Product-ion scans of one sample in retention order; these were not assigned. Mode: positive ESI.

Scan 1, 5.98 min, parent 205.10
[55.053:8]
[77.039:6]
[91.056:17]
[115.055:19]
[117.056:8]
[118.062:71]
[118.071:29]
[130.060:16]
[131.083:16]
[132.081:46]
[142.064:17]
[143.072:19]
[144.076:22]
[146.056:42]
[146.066:48]
[149.025:26]
[158.927:14]
[159.099:18]
[170.055:23]
[187.112:20]
[188.069:100]

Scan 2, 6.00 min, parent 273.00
[159.079:21]
[183.034:90]
[189.097:91]
[227.111:100]
[254.872:53]

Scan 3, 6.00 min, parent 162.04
[70.064:10]
[70.071:4]
[73.029:100]
[116.071:35]
[134.067:12]

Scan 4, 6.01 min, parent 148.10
[65.036:33]
[77.040:100]
[102.032:14]
[103.053:83]
[120.079:60]
[130.030:23]
[130.040:39]
[132.078:23]

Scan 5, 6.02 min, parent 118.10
[55.934:11]
[55.944:3]
[58.065:100]
[59.073:28]
[59.929:6]
[71.929:29]
[72.937:54]
[76.928:5]
[89.940:12]

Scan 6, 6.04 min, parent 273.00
[113.959:8]
[113.964:43]
[114.971:12]
[117.955:8]
[126.972:33]
[185.991:99]
[188.038:100]
[188.055:30]
[201.104:21]
[232.029:33]
[244.000:46]

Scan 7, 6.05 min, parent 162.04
[70.067:3]
[73.028:100]
[91.055:9]
[99.966:8]
[103.041:14]
[116.068:31]
[144.065:9]

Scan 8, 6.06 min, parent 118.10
[55.934:11]
[56.052:3]
[56.943:4]
[58.065:100]
[59.073:41]
[71.929:31]
[72.082:4]
[72.937:54]
[76.932:7]
[89.940:17]
[91.051:6]

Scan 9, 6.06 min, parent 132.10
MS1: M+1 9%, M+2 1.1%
[55.934:3]
[62.928:10]
[71.927:5]
[72.927:6]
[72.939:20]
[73.937:7]
[77.036:8]
[86.095:100]
[89.939:11]
[90.903:54]
[90.940:11]
[113.957:7]
[115.005:5]
[132.101:28]

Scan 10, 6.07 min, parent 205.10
[116.061:45]
[118.060:23]
[127.885:16]
[130.925:64]
[132.088:80]
[146.059:68]
[149.017:77]
[149.028:34]
[159.012:88]
[159.095:70]
[205.097:100]

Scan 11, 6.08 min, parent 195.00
[77.041:16]
[78.039:14]
[78.046:9]
[79.052:17]
[91.053:5]
[92.057:7]
[93.067:10]
[103.052:5]
[104.056:19]
[104.075:5]
[107.089:4]
[119.086:4]
[120.083:25]
[121.084:100]
[124.060:6]
[131.086:8]
[135.115:43]
[136.043:20]
[148.076:6]
[149.074:15]
[149.083:9]
[163.070:7]
[167.089:13]
[177.090:10]

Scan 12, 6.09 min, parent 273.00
[83.965:25]
[121.061:15]
[158.022:35]
[188.039:100]
[232.036:42]
[232.084:11]

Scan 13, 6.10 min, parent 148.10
[50.019:4]
[51.020:11]
[65.039:4]
[66.041:11]
[77.040:81]
[91.055:20]
[92.055:36]
[101.036:8]
[103.055:71]
[105.070:23]
[119.048:6]
[120.048:49]
[120.055:23]
[120.078:100]
[130.028:13]
[130.066:3]

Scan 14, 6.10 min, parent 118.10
[55.935:15]
[57.889:3]
[58.065:100]
[59.072:30]
[71.929:20]
[72.937:49]
[89.939:25]

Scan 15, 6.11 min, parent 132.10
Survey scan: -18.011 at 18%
[55.933:9]
[55.943:4]
[56.937:11]
[62.929:19]
[69.069:7]
[71.927:17]
[72.936:100]
[73.937:25]
[73.947:7]
[86.094:32]
[86.106:8]
[89.935:16]
[90.904:87]
[90.940:24]
[113.957:9]
[114.958:3]

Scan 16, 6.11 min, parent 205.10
[55.057:15]
[77.039:18]
[115.051:45]
[118.068:57]
[144.080:38]
[145.064:13]
[146.060:50]
[149.024:25]
[149.029:57]
[159.009:79]
[161.097:13]
[177.065:55]
[186.983:57]
[188.073:100]

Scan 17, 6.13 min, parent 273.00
[57.935:14]
[137.989:15]
[156.976:100]
[157.982:72]
[159.005:80]
[159.994:56]
[179.057:25]
[209.119:18]
[213.047:28]
[214.002:79]
[232.011:79]
[232.020:29]
[232.033:29]

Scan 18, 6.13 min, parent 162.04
[56.964:10]
[70.068:14]
[73.029:100]
[79.057:5]
[84.958:3]
[116.072:50]
[121.071:8]
[135.009:6]
[148.976:4]

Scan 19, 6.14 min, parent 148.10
[65.040:29]
[66.042:37]
[77.038:56]
[81.002:24]
[91.053:48]
[92.059:100]
[103.058:28]
[120.045:10]
[120.058:10]
[130.030:10]

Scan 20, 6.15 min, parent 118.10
[55.934:26]
[58.064:100]
[59.073:41]
[71.928:25]
[72.081:3]
[72.936:54]
[81.002:6]
[89.937:7]

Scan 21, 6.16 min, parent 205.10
[86.032:6]
[91.053:6]
[118.063:14]
[131.994:75]
[143.075:15]
[146.062:72]
[149.022:100]
[177.998:91]

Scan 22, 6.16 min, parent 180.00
[180.074:50]
[180.087:100]
[180.104:50]

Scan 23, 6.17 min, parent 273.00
[113.984:3]
[123.973:10]
[128.981:10]
[138.969:11]
[139.003:7]
[140.004:21]
[141.992:11]
[142.966:11]
[143.964:14]
[156.978:36]
[157.977:44]
[158.994:30]
[159.997:19]
[179.054:16]
[188.021:17]
[195.024:19]
[195.038:4]
[201.113:26]
[213.015:13]
[213.043:53]
[214.007:100]
[216.099:13]
[231.025:14]
[232.013:93]

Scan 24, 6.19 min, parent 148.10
[61.928:100]
[65.038:55]
[92.055:16]
[130.032:87]

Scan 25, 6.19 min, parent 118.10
[55.935:18]
[56.050:5]
[58.065:100]
[59.071:31]
[59.932:4]
[71.929:35]
[72.937:89]
[89.940:12]

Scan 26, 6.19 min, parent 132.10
[53.941:6]
[55.935:12]
[56.936:4]
[62.929:9]
[71.929:17]
[72.934:53]
[73.937:11]
[77.041:7]
[89.940:16]
[90.903:100]
[90.942:4]
[103.953:11]
[113.957:12]

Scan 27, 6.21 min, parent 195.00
[77.038:24]
[89.036:43]
[117.031:67]
[121.064:24]
[134.033:37]
[136.048:56]
[145.029:100]
[149.062:13]
[149.104:52]
[163.073:44]
[167.079:35]
[177.049:14]
[177.057:61]

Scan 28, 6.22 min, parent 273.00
[170.093:22]
[227.104:100]

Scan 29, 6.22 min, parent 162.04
[55.934:4]
[63.020:4]
[70.067:16]
[73.028:58]
[89.039:24]
[116.048:46]
[116.069:22]
[120.045:6]
[144.042:100]

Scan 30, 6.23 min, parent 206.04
[73.023:23]
[73.031:34]
[91.059:13]
[117.060:28]
[160.073:17]
[160.111:100]

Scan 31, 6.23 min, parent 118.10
[55.934:15]
[57.934:10]
[58.066:100]
[59.073:19]
[71.928:22]
[72.936:66]
[89.941:19]

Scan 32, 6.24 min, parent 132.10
[55.933:13]
[62.927:28]
[71.928:36]
[72.938:64]
[73.939:29]
[77.035:8]
[86.099:9]
[89.938:18]
[90.904:100]
[90.939:15]
[113.953:3]
[113.961:7]

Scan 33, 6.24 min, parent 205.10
[81.069:15]
[118.063:72]
[131.057:38]
[131.992:76]
[146.063:100]
[149.021:81]
[159.006:63]
[159.024:42]
[205.099:47]

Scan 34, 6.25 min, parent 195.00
[63.023:9]
[65.038:7]
[77.038:9]
[78.043:8]
[78.049:3]
[89.038:50]
[105.034:5]
[106.042:8]
[117.033:61]
[121.064:5]
[134.036:23]
[145.028:94]
[149.058:33]
[151.075:4]
[162.030:4]
[163.076:9]
[177.054:100]

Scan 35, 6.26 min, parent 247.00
[229.061:100]

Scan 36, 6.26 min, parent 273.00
[273.033:5]
[273.081:27]
[273.111:15]
[273.136:37]
[273.165:100]

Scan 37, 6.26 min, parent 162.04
[70.064:29]
[73.028:100]
[82.017:12]
[91.054:3]
[116.071:81]
[116.078:24]
[134.065:11]
[144.046:19]
[144.067:15]
[146.093:12]

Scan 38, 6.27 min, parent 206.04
[73.030:42]
[130.063:22]
[132.044:45]
[134.077:34]
[136.991:11]
[146.020:12]
[188.068:100]

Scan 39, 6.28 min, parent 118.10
[55.934:28]
[58.065:100]
[59.074:35]
[71.928:33]
[72.937:66]
[89.940:16]

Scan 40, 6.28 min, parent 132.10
[51.026:7]
[55.934:16]
[56.935:10]
[71.929:23]
[72.938:36]
[73.938:25]
[86.094:7]
[90.902:100]
[90.935:4]
[90.945:15]
[103.951:21]
[113.952:22]

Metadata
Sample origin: Mus musculus
MS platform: ABI Sciex 5600 TripleTOF
Material: serum
Treatment: none (chow diet)
Genotype: Ahr heterozygous (Ahr+/-)
This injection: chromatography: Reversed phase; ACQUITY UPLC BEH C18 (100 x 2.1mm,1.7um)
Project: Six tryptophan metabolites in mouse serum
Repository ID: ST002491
